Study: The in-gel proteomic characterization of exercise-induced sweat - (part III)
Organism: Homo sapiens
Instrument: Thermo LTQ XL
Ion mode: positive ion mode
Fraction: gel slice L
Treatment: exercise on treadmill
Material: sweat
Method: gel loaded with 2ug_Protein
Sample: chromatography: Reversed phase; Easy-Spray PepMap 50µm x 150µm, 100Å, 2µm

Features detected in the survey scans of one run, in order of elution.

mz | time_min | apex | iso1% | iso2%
1112.980 | 61.02 | 5.5e3 | - | -
927.485 | 61.02 | 5.1e3 | - | -
1019.485 | 61.02 | 3.0e3 | - | -
523.112 | 61.02 | 1.7e3 | - | -
712.249 | 61.15 | 9.0e3 | - | -
367.992 | 61.15 | 3.2e3 | - | -
393.297 | 61.29 | 9.1e3 | - | -
927.651 | 61.29 | 3.1e3 | - | -
428.890 | 61.37 | 2.4e3 | - | -
382.044 | 61.37 | 2.2e3 | - | -
434.881 | 61.37 | 2.1e3 | - | -
1113.579 | 61.37 | 2.1e3 | - | -
372.318 | 61.45 | 3.0e3 | - | -
1209.300 | 61.64 | 6.4e3 | - | -
413.265 | 61.64 | 3.3e3 | - | -
1383.967 | 61.89 | 4.6e4 | - | -
907.142 | 61.89 | 4.3e4 | - | -
1384.218 | 61.89 | 4.2e4 | - | -
1006.704 | 61.89 | 3.8e4 | - | -
989.792 | 61.89 | 3.5e4 | - | -
907.476 | 61.89 | 2.6e4 | 38 | -
989.428 | 61.89 | 2.4e4 | - | -
1088.570 | 61.89 | 2.2e4 | - | -
1088.370 | 61.89 | 2.0e4 | - | -
1230.748 | 61.89 | 1.9e4 | - | -
1381.967 | 61.89 | 1.8e4 | - | -
852.059 | 61.89 | 1.7e4 | - | -
1384.467 | 61.89 | 1.7e4 | - | -
1385.718 | 61.89 | 1.5e4 | - | -
1007.250 | 61.89 | 1.4e4 | 82 | -
1088.670 | 61.89 | 1.4e4 | - | -
1005.524 | 61.89 | 1.4e4 | - | -
777.981 | 61.89 | 1.4e4 | - | -
837.902 | 61.89 | 1.3e4 | - | -
1382.217 | 61.89 | 1.3e4 | - | -
979.420 | 61.89 | 1.2e4 | - | -
991.064 | 61.89 | 1.2e4 | - | -
1231.858 | 61.89 | 1.2e4 | - | -
1360.208 | 61.89 | 1.1e4 | - | -
777.623 | 61.89 | 1.1e4 | 68 | -
